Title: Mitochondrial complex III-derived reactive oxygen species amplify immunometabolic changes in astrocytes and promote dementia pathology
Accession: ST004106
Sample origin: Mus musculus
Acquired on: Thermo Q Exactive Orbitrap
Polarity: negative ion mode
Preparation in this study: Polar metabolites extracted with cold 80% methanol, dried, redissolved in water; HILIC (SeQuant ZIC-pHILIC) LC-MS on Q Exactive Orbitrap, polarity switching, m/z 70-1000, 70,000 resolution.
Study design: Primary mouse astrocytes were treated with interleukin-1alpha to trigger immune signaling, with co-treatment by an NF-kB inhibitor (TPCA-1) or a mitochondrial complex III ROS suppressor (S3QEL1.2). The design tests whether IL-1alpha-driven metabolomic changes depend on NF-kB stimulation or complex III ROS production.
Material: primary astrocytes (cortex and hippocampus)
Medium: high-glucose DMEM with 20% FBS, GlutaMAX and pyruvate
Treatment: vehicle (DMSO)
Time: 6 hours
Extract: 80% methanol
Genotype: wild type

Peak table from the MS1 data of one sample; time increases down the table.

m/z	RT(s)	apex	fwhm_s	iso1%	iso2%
187.098	37	1.6e5	5	-	-
237.089	37	1.6e5	4	-	-
190.062	37	1.6e5	5	-	-
215.093	37	1.6e5	5	-	-
176.094	37	1.5e5	5	-	-
169.052	37	1.5e5	5	-	-
246.099	37	1.4e5	8	-	-
176.046	37	1.4e5	7	-	-
224.094	37	1.4e5	5	-	-
221.104	37	1.4e5	5	-	-
213.078	37	1.4e5	5	-	-
96.057	37	1.3e5	5	-	-
98.036	37	1.2e5	5	-	-
181.073	37	1.2e5	5	-	-
115.030	37	1.2e5	12	-	-
112.051	37	1.2e5	5	-	-
215.068	37	1.2e5	6	-	-
203.057	37	1.2e5	9	-	-
231.088	37	1.1e5	6	-	-
227.068	37	1.1e5	4	-	-
149.035	37	1.1e5	5	-	-
80.025	37	1.0e5	4	-	-
267.100	37	1.0e5	6	-	-
125.047	37	1.0e5	8	-	-
165.041	37	1.0e5	5	-	-
167.057	37	1.0e5	5	-	-
197.083	37	9.9e4	4	-	-
149.072	37	9.3e4	8	-	-
185.046	37	9.2e4	7	-	-
205.109	37	8.9e4	7	-	-
199.098	37	8.1e4	5	-	-
196.072	37	7.9e4	4	-	-
183.077	37	7.1e4	10	-	-
212.057	37	7.0e4	11	-	-
194.057	37	6.9e4	6	-	-
129.046	37	6.7e4	8	-	-
93.046	37	6.5e4	20	-	-
174.041	37	6.4e4	8	-	-
223.083	37	6.3e4	5	-	-
180.041	37	6.3e4	5	-	-
